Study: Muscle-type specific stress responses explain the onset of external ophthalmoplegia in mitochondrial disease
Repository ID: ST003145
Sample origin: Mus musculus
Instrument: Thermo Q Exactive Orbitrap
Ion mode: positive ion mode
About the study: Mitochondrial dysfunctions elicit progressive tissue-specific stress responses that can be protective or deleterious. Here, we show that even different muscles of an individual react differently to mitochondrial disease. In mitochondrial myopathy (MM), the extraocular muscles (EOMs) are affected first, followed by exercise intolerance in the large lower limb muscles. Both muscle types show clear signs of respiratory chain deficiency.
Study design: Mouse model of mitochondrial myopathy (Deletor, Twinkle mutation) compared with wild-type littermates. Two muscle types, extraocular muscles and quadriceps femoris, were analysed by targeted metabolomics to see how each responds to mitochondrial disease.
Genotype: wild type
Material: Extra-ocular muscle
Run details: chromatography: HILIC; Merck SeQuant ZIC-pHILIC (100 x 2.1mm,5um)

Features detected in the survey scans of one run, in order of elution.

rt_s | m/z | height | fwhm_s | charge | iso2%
590 | 144.102 | 6.3e5 | 12 | - | -
590 | 596.216 | 4.9e5 | 12 | - | -
590 | 97.991 | 3.6e5 | 35 | - | -
590 | 130.050 | 1.6e5 | 3 | - | -
590 | 332.075 | 1.3e5 | 8 | - | -
591 | 86.060 | 6.0e5 | 51 | - | -
591 | 666.131 | 4.9e5 | 12 | 1 | -
591 | 212.084 | 2.7e5 | 7 | - | -
591 | 63.787 | 1.7e5 | 9 | - | -
591 | 239.149 | 1.6e5 | 5 | - | -
591 | 256.165 | 1.5e5 | 29 | - | -
591 | 316.162 | 1.3e5 | 15 | - | -
591 | 63.786 | 1.2e5 | 9 | - | -
591 | 210.170 | 1.1e5 | 16 | - | -
591 | 99.080 | 1.1e5 | 14 | - | -
591 | 125.038 | 9.3e4 | 27 | - | -
592 | 97.040 | 3.9e5 | 51 | - | -
592 | 136.062 | 3.7e5 | 14 | - | -
592 | 193.134 | 2.0e5 | 20 | - | -
592 | 419.315 | 1.6e5 | 32 | - | -
593 | 137.046 | 8.6e5 | 14 | - | -
593 | 222.112 | 3.5e5 | 38 | - | -
593 | 60.058 | 1.5e5 | 7 | - | -
593 | 56.013 | 1.5e5 | 37 | - | -
593 | 143.107 | 1.2e5 | 29 | - | -
593 | 64.016 | 1.1e5 | 27 | - | -
593 | 103.087 | 8.5e4 | 7 | - | -
595 | 349.117 | 1.2e6 | 17 | 1 | -
595 | 431.141 | 8.7e5 | 12 | 1 | -
595 | 315.158 | 7.6e5 | 19 | - | -
595 | 348.070 | 5.8e5 | 20 | - | -
595 | 118.082 | 2.0e5 | 12 | - | -
595 | 330.058 | 1.6e5 | 9 | - | -
595 | 314.084 | 1.1e5 | 7 | - | -
596 | 139.018 | 8.6e5 | 41 | - | -
596 | 544.084 | 7.9e5 | 11 | 1 | -
596 | 229.118 | 4.6e5 | 33 | - | -
596 | 382.106 | 2.4e5 | 10 | - | -
596 | 141.051 | 1.3e5 | 9 | - | -
596 | 395.166 | 1.1e5 | 8 | - | -
596 | 158.081 | 1.0e5 | 7 | - | -
596 | 212.110 | 9.1e4 | 11 | - | -
597 | 274.092 | 8.7e5 | 11 | 1 | -
597 | 156.102 | 2.5e5 | 12 | - | -
597 | 332.095 | 1.8e5 | 7 | - | -
597 | 359.088 | 1.7e5 | 9 | - | -
597 | 299.258 | 1.2e5 | 12 | - | -
597 | 469.096 | 1.0e5 | 5 | - | -
597 | 413.176 | 9.0e4 | 9 | - | -
597 | 172.133 | 8.7e4 | 27 | - | -
598 | 310.113 | 1.1e6 | 12 | 1 | -
598 | 292.103 | 4.5e5 | 11 | - | -
598 | 290.135 | 3.0e5 | 11 | - | -
598 | 257.153 | 2.9e5 | 29 | - | -
598 | 272.134 | 2.7e5 | 16 | - | -
598 | 203.139 | 2.6e5 | 11 | - | -
598 | 261.119 | 2.0e5 | 14 | - | -
598 | 300.165 | 1.7e5 | 6 | - | -
598 | 358.170 | 1.7e5 | 9 | - | -
598 | 180.044 | 1.3e5 | 25 | - | -
598 | 391.284 | 9.9e4 | 19 | - | -
598 | 84.081 | 9.4e4 | 19 | - | -
599 | 119.090 | 1.7e6 | 63 | - | -
599 | 167.048 | 8.0e5 | 12 | - | -
599 | 162.107 | 7.2e5 | 7 | - | -
599 | 113.107 | 6.3e5 | 16 | - | -
599 | 351.158 | 5.7e5 | 11 | - | -
599 | 550.235 | 2.5e5 | 8 | - | -
599 | 320.091 | 1.8e5 | 12 | - | -
599 | 277.089 | 1.4e5 | 9 | - | -
599 | 255.107 | 1.3e5 | 13 | - | -
599 | 73.016 | 9.1e4 | 29 | - | -
600 | 225.131 | 6.4e5 | 45 | - | -
600 | 250.051 | 6.0e5 | 22 | - | -
600 | 176.092 | 3.7e5 | 11 | - | -
600 | 293.063 | 2.8e5 | 7 | - | -
600 | 118.082 | 2.3e5 | 23 | - | -
600 | 187.096 | 1.3e5 | 21 | - | -
600 | 133.032 | 1.2e5 | 13 | - | -
600 | 168.077 | 1.1e5 | 12 | - | -
600 | 191.111 | 1.1e5 | 22 | - | -
600 | 124.041 | 9.0e4 | 22 | - | -
600 | 453.138 | 8.3e4 | 5 | - | -
602 | 234.077 | 3.6e5 | 20 | - | -
602 | 231.097 | 1.7e5 | 23 | - | -
602 | 205.068 | 1.6e5 | 16 | - | -
602 | 205.107 | 1.5e5 | 14 | - | -
602 | 371.315 | 1.4e5 | 32 | - | -
602 | 148.060 | 1.2e5 | 9 | - | -
602 | 244.118 | 1.2e5 | 12 | - | -
602 | 246.108 | 1.1e5 | 11 | - | -
603 | 174.149 | 2.1e5 | 29 | - | -
603 | 283.058 | 1.9e5 | 9 | - | -
603 | 352.161 | 1.3e5 | 8 | - | -
603 | 254.139 | 1.1e5 | 29 | - | -
603 | 513.129 | 1.1e5 | 14 | - | -
604 | 301.068 | 4.3e5 | 9 | - | -
604 | 241.154 | 3.6e5 | 32 | - | -
604 | 541.190 | 3.5e5 | 8 | - | -
604 | 96.068 | 2.7e5 | 7 | - | -
604 | 60.045 | 1.5e5 | 38 | - | -
604 | 320.102 | 1.3e5 | 14 | - | -
604 | 434.206 | 1.1e5 | 12 | - | -
604 | 119.083 | 1.0e5 | 26 | - | -
604 | 200.164 | 9.9e4 | 20 | - | -
604 | 219.086 | 9.1e4 | 11 | - | -
604 | 211.133 | 8.3e4 | 18 | - | -
605 | 241.140 | 8.2e5 | 15 | - | -
605 | 168.113 | 4.8e5 | 13 | - | -
605 | 132.066 | 2.4e5 | 12 | - | -
605 | 241.228 | 2.1e5 | 13 | - | -
605 | 128.057 | 1.6e5 | 12 | - | -
606 | 95.060 | 2.7e5 | 8 | - | -
606 | 118.082 | 2.2e5 | 20 | - | -
606 | 180.113 | 1.7e5 | 15 | - | -
606 | 304.125 | 9.8e4 | 12 | - | -
606 | 150.103 | 9.2e4 | 7 | - | -
607 | 481.252 | 1.5e6 | 9 | 1 | -
607 | 74.060 | 1.2e6 | 5 | - | -
607 | 197.140 | 1.1e6 | 14 | 1 | -
607 | 102.055 | 1.1e6 | 6 | - | -
607 | 263.111 | 6.1e5 | 13 | - | -
607 | 256.093 | 4.7e5 | 11 | - | -
607 | 279.085 | 4.0e5 | 12 | - | -
607 | 96.068 | 3.6e5 | 7 | - | -
607 | 121.570 | 3.2e5 | 9 | - | -
607 | 153.066 | 2.7e5 | 13 | - | -
607 | 60.281 | 2.0e5 | 14 | - | -
607 | 189.076 | 1.5e5 | 9 | - | -
607 | 109.076 | 1.5e5 | 15 | - | -
607 | 194.092 | 1.3e5 | 12 | - | -
607 | 182.024 | 1.2e5 | 30 | - | -
607 | 126.103 | 1.2e5 | 8 | - | -
607 | 182.165 | 8.8e4 | 21 | - | -
609 | 134.081 | 7.9e5 | 14 | - | -
609 | 224.103 | 4.4e5 | 12 | - | -
609 | 166.086 | 4.3e5 | 27 | 1 | -
609 | 117.066 | 1.5e5 | 21 | - | -
609 | 454.212 | 1.2e5 | 10 | - | -
609 | 503.234 | 8.3e4 | 9 | - | -
610 | 176.128 | 5.6e5 | 11 | - | -
610 | 204.098 | 2.3e5 | 18 | - | -
610 | 189.087 | 1.9e5 | 11 | - | -
610 | 206.102 | 1.5e5 | 15 | - | -
610 | 171.065 | 1.3e5 | 12 | - | -
611 | 172.097 | 1.1e5 | 29 | - | -
611 | 166.046 | 9.3e4 | 27 | - | -
611 | 89.107 | 8.4e4 | 9 | - | -
612 | 366.144 | 3.1e5 | 11 | - | -
612 | 179.129 | 1.0e5 | 16 | - | -
612 | 159.076 | 1.0e5 | 18 | - | -
613 | 214.099 | 3.2e5 | 37 | - | -
613 | 67.029 | 1.0e5 | 14 | - | -
613 | 260.161 | 8.4e4 | 12 | - | -
613 | 247.129 | 8.0e4 | 11 | - | -
615 | 188.103 | 3.2e5 | 11 | - | -
615 | 487.279 | 2.0e5 | 7 | - | -
615 | 187.108 | 1.7e5 | 13 | - | -
615 | 203.223 | 1.1e5 | 19 | - | -
615 | 161.092 | 1.0e5 | 14 | - | -
615 | 212.081 | 1.0e5 | 8 | - | -
615 | 433.605 | 9.9e4 | 5 | - | -
615 | 371.097 | 9.7e4 | 9 | - | -
615 | 246.181 | 8.6e4 | 6 | - | -
616 | 88.076 | 8.7e5 | 41 | - | -
616 | 112.087 | 6.8e5 | 47 | - | -
616 | 205.118 | 4.0e5 | 12 | - | -
616 | 122.070 | 2.2e5 | 11 | - | -
616 | 198.185 | 2.1e5 | 35 | - | -
616 | 70.065 | 1.5e5 | 13 | - | -
616 | 84.044 | 1.4e5 | 13 | - | -
617 | 191.103 | 1.1e6 | 11 | 1 | -
617 | 144.982 | 5.4e5 | 37 | - | -
617 | 56.050 | 3.8e5 | 31 | - | -
617 | 146.980 | 2.8e5 | 32 | - | -
617 | 138.066 | 2.4e5 | 20 | - | -
617 | 131.162 | 2.4e5 | 22 | - | -
617 | 331.153 | 1.8e5 | 13 | - | -
617 | 209.154 | 1.6e5 | 36 | - | -
617 | 115.123 | 1.5e5 | 18 | - | -
617 | 118.083 | 1.5e5 | 6 | - | -
617 | 323.087 | 1.2e5 | 8 | - | -
617 | 133.105 | 9.0e4 | 9 | - | -
618 | 230.045 | 3.5e5 | 15 | - | -
618 | 233.113 | 3.2e5 | 8 | - | -
618 | 138.600 | 2.0e5 | 9 | - | -
618 | 260.172 | 1.3e5 | 9 | - | -
618 | 309.129 | 1.0e5 | 6 | - | -
618 | 102.128 | 8.3e4 | 25 | - | -
619 | 245.080 | 1.4e6 | 10 | 1 | 4
619 | 128.026 | 1.3e6 | 5 | - | -
619 | 106.086 | 3.5e5 | 57 | - | -
619 | 213.094 | 1.9e5 | 37 | - | -
619 | 338.254 | 1.7e5 | 9 | - | -
619 | 589.297 | 1.7e5 | 7 | 2 | -
619 | 156.077 | 1.3e5 | 33 | - | -
619 | 120.072 | 9.7e4 | 6 | - | -
619 | 158.096 | 8.0e4 | 22 | - | -
620 | 163.978 | 3.3e5 | 21 | - | -
620 | 330.010 | 3.2e5 | 10 | - | -
620 | 234.134 | 2.0e5 | 32 | - | -
620 | 149.023 | 1.8e5 | 14 | - | -
620 | 120.102 | 1.3e5 | 10 | - | -
620 | 142.086 | 1.1e5 | 30 | - | -
622 | 170.058 | 6.1e5 | 8 | - | -
622 | 495.109 | 5.7e5 | 8 | - | -
622 | 246.022 | 5.2e5 | 13 | - | -
622 | 401.215 | 3.0e5 | 12 | - | -
622 | 98.984 | 1.6e5 | 3 | - | -
622 | 244.191 | 1.2e5 | 5 | - | -
623 | 206.048 | 8.7e5 | 10 | - | -
623 | 125.985 | 2.9e5 | 8 | - | -
623 | 97.027 | 1.4e5 | 5 | - | -
623 | 129.066 | 1.3e5 | 5 | - | -
624 | 126.014 | 7.3e5 | 17 | - | -
624 | 69.563 | 2.8e5 | 3 | - | -
624 | 117.102 | 1.8e5 | 15 | - | -
624 | 70.065 | 1.7e5 | 12 | - | -
625 | 114.091 | 2.6e5 | 6 | - | -
626 | 295.026 | 1.2e6 | 17 | - | -
626 | 723.113 | 6.8e5 | 12 | - | -
626 | 171.080 | 3.9e5 | 16 | - | -
626 | 630.073 | 3.6e5 | 13 | - | -
626 | 505.059 | 2.6e5 | 7 | - | -
627 | 124.999 | 1.4e6 | 6 | - | -
627 | 126.015 | 1.1e6 | 15 | - | -
627 | 473.085 | 9.7e5 | 14 | - | -
627 | 126.036 | 6.4e5 | 12 | - | -
627 | 258.153 | 6.2e5 | 13 | - | -
627 | 635.592 | 5.8e5 | 9 | - | -
627 | 705.614 | 5.8e5 | 9 | - | -
627 | 258.072 | 5.8e5 | 10 | - | -
627 | 126.012 | 5.5e5 | 12 | - | -
627 | 312.053 | 5.3e5 | 17 | - | -
627 | 704.123 | 4.8e5 | 8 | - | -
627 | 98.984 | 4.6e5 | 9 | - | -
627 | 69.563 | 4.3e5 | 9 | - | -
628 | 598.099 | 9.5e5 | 14 | - | -
628 | 187.038 | 5.6e5 | 16 | - | -
628 | 126.007 | 5.6e5 | 16 | - | -
628 | 753.091 | 5.3e5 | 12 | - | -
628 | 605.173 | 5.2e5 | 9 | - | -
628 | 126.033 | 4.5e5 | 12 | - | -
628 | 71.073 | 4.3e5 | 7 | - | -
628 | 283.110 | 4.2e5 | 6 | - | -
628 | 59.073 | 3.8e5 | 12 | - | -
628 | 258.060 | 3.3e5 | 7 | - | -
628 | 257.672 | 2.4e5 | 7 | - | -
628 | 57.564 | 1.9e5 | 12 | - | -
630 | 520.088 | 1.8e6 | 16 | - | -
630 | 126.028 | 1.8e6 | 21 | - | -
630 | 768.121 | 1.7e6 | 14 | - | -
630 | 252.035 | 9.1e5 | 14 | - | -
630 | 55.673 | 8.5e5 | 15 | - | -
630 | 284.106 | 6.8e5 | 14 | - | -
630 | 697.601 | 6.2e5 | 7 | 2 | -
630 | 687.096 | 6.1e5 | 10 | - | -
630 | 58.064 | 5.6e5 | 13 | - | -
630 | 126.009 | 5.4e5 | 8 | - | -
630 | 752.096 | 5.2e5 | 9 | - | -
630 | 57.565 | 4.0e5 | 13 | - | -
630 | 217.107 | 3.1e5 | 45 | - | -
630 | 262.103 | 2.9e5 | 9 | - | -
631 | 125.000 | 1.5e6 | 7 | - | -
631 | 634.593 | 1.4e6 | 12 | - | -
631 | 64.526 | 9.9e5 | 12 | - | -
631 | 86.096 | 7.0e5 | 12 | - | -
631 | 81.045 | 4.8e5 | 26 | - | -
631 | 420.041 | 4.3e5 | 8 | - | -
631 | 110.007 | 3.2e5 | 13 | - | -
631 | 515.213 | 2.1e5 | 5 | - | -
632 | 633.154 | 1.0e6 | 6 | - | -
632 | 454.094 | 7.5e5 | 15 | - | -
632 | 394.079 | 6.6e5 | 14 | - | -
632 | 736.121 | 6.4e5 | 8 | - | -
632 | 706.612 | 5.9e5 | 9 | - | -
632 | 383.125 | 4.5e5 | 13 | - | -
632 | 255.028 | 3.2e5 | 12 | - | -
632 | 706.115 | 2.9e5 | 9 | - | -
633 | 751.095 | 1.9e6 | 14 | - | -
633 | 697.100 | 1.1e6 | 14 | 1 | -
633 | 519.095 | 1.0e6 | 16 | - | -
633 | 769.121 | 1.0e6 | 9 | 1 | -
633 | 521.090 | 3.2e5 | 9 | - | -
634 | 562.082 | 1.2e6 | 16 | - | -
634 | 126.059 | 8.5e5 | 19 | - | -
634 | 508.139 | 8.5e5 | 14 | - | -
634 | 255.145 | 6.7e5 | 7 | - | -
634 | 768.621 | 5.4e5 | 12 | - | -
635 | 437.068 | 1.1e6 | 14 | - | -
635 | 395.073 | 1.0e6 | 15 | - | -
635 | 80.964 | 4.6e5 | 15 | - | -
637 | 125.984 | 8.8e5 | 12 | - | -
639 | 57.045 | 1.4e6 | 7 | - | -
640 | 590.113 | 1.1e6 | 7 | - | -
640 | 509.117 | 1.0e6 | 5 | - | -
641 | 433.105 | 1.4e6 | 7 | - | -
645 | 439.160 | 2.0e6 | 8 | - | -
645 | 644.244 | 1.7e6 | 10 | - | -
646 | 87.055 | 6.3e5 | 12 | - | -
648 | 388.161 | 1.5e6 | 14 | - | -
650 | 394.215 | 1.8e6 | 9 | - | -
650 | 540.284 | 1.7e6 | 10 | - | -
652 | 361.165 | 1.7e6 | 14 | - | -
654 | 115.050 | 1.3e6 | 21 | - | -
654 | 191.066 | 9.6e5 | 10 | - | -
654 | 69.045 | 9.5e5 | 8 | - | -
655 | 171.076 | 1.4e6 | 17 | - | -
655 | 101.071 | 1.4e6 | 15 | - | -
655 | 148.074 | 1.1e6 | 8 | - | -
655 | 186.106 | 1.0e6 | 22 | - | -
655 | 87.055 | 9.3e5 | 10 | - | -
657 | 129.066 | 1.6e6 | 12 | - | -
657 | 56.050 | 5.3e5 | 10 | - | -
659 | 273.075 | 1.1e6 | 8 | - | -
660 | 132.109 | 1.3e6 | 21 | - | -
660 | 194.118 | 5.5e5 | 49 | - | -
661 | 343.164 | 1.5e6 | 12 | - | -
661 | 72.081 | 5.0e5 | 19 | - | -
662 | 102.091 | 5.6e5 | 30 | - | -
663 | 315.142 | 9.6e5 | 12 | - | -
664 | 406.202 | 1.3e6 | 50 | - | -
664 | 148.097 | 8.3e5 | 45 | - | -
667 | 245.113 | 7.4e5 | 10 | - | -
667 | 384.115 | 5.6e5 | 9 | - | -
667 | 193.144 | 3.8e5 | 12 | - | -
668 | 97.991 | 5.5e5 | 16 | - | -
669 | 158.045 | 1.4e6 | 14 | - | -
669 | 170.092 | 1.2e6 | 40 | - | -
670 | 164.082 | 5.9e5 | 10 | - | -
670 | 329.005 | 5.4e5 | 88 | - | -
670 | 358.183 | 4.6e5 | 10 | - | -
671 | 319.120 | 7.0e5 | 13 | - | -
671 | 132.120 | 6.1e5 | 15 | - | -
671 | 209.103 | 5.7e5 | 14 | - | -
671 | 198.053 | 4.4e5 | 10 | - | -
671 | 238.045 | 3.0e5 | 9 | - | -
673 | 162.076 | 1.9e6 | 13 | - | -
673 | 181.108 | 1.4e6 | 13 | - | -
673 | 228.196 | 4.0e5 | 6 | - | -
673 | 251.185 | 2.4e5 | 17 | - | -
673 | 332.562 | 2.3e5 | 13 | - | -
674 | 198.087 | 1.2e6 | 13 | - | -
674 | 228.111 | 9.7e5 | 13 | - | -
674 | 249.096 | 5.3e5 | 12 | - | -
674 | 144.982 | 4.5e5 | 28 | - | -
674 | 399.128 | 2.8e5 | 8 | - | -
674 | 59.073 | 2.0e5 | 13 | - | -
675 | 139.018 | 9.8e5 | 50 | - | -
675 | 58.065 | 4.2e5 | 17 | - | -
675 | 262.051 | 2.3e5 | 6 | - | -
675 | 310.087 | 2.2e5 | 19 | - | -
675 | 72.044 | 1.6e5 | 13 | - | -
676 | 225.131 | 5.1e5 | 203 | - | -
676 | 315.158 | 3.5e5 | 14 | - | -
676 | 101.060 | 2.3e5 | 10 | - | -
676 | 371.315 | 1.9e5 | 29 | - | -
677 | 116.034 | 1.2e6 | 13 | - | -
677 | 116.107 | 7.2e5 | 51 | - | -
677 | 97.040 | 5.7e5 | 20 | - | -
677 | 136.022 | 5.7e5 | 215 | - | -
677 | 100.112 | 3.9e5 | 29 | - | -
677 | 128.071 | 3.4e5 | 14 | - | -
677 | 80.049 | 1.6e5 | 13 | - | -
678 | 74.024 | 7.3e5 | 13 | - | -
678 | 69.034 | 5.3e5 | 13 | - | -
678 | 184.070 | 4.4e5 | 10 | - | -
678 | 202.989 | 3.6e5 | 14 | - | -
678 | 222.112 | 2.9e5 | 38 | - | -
678 | 62.230 | 2.8e5 | 10 | - | -
679 | 306.058 | 2.0e6 | 10 | - | -
679 | 60.045 | 1.0e6 | 15 | - | -
679 | 275.053 | 7.7e5 | 12 | - | -
679 | 136.062 | 4.7e5 | 15 | - | -
679 | 217.107 | 3.1e5 | 71 | - | -
679 | 320.074 | 2.6e5 | 9 | - | -
679 | 276.084 | 2.3e5 | 9 | - | -
679 | 172.170 | 1.3e5 | 12 | - | -
679 | 582.061 | 1.1e5 | 9 | - | -
679 | 262.069 | 1.1e5 | 8 | - | -
679 | 188.128 | 9.3e4 | 44 | - | -
681 | 98.984 | 1.9e6 | 13 | - | -
681 | 202.180 | 9.2e5 | 14 | - | -
681 | 245.061 | 6.3e5 | 5 | - | -
681 | 116.071 | 5.4e5 | 41 | - | -
681 | 132.090 | 3.8e5 | 7 | - | -
681 | 187.012 | 3.7e5 | 13 | - | -
681 | 241.155 | 2.7e5 | 61 | - | -
681 | 298.036 | 2.4e5 | 7 | - | -
681 | 191.111 | 1.7e5 | 7 | - | -
681 | 176.961 | 1.6e5 | 15 | - | -
681 | 184.979 | 1.4e5 | 12 | - | -
681 | 198.113 | 1.2e5 | 12 | - | -
681 | 89.079 | 1.2e5 | 14 | - | -
682 | 278.063 | 1.2e6 | 9 | - | -
682 | 190.047 | 1.1e6 | 12 | - | -
682 | 345.035 | 7.9e5 | 10 | - | -
682 | 150.113 | 3.8e5 | 208 | - | -
682 | 70.065 | 1.6e5 | 10 | - | -
682 | 178.071 | 1.4e5 | 8 | - | -
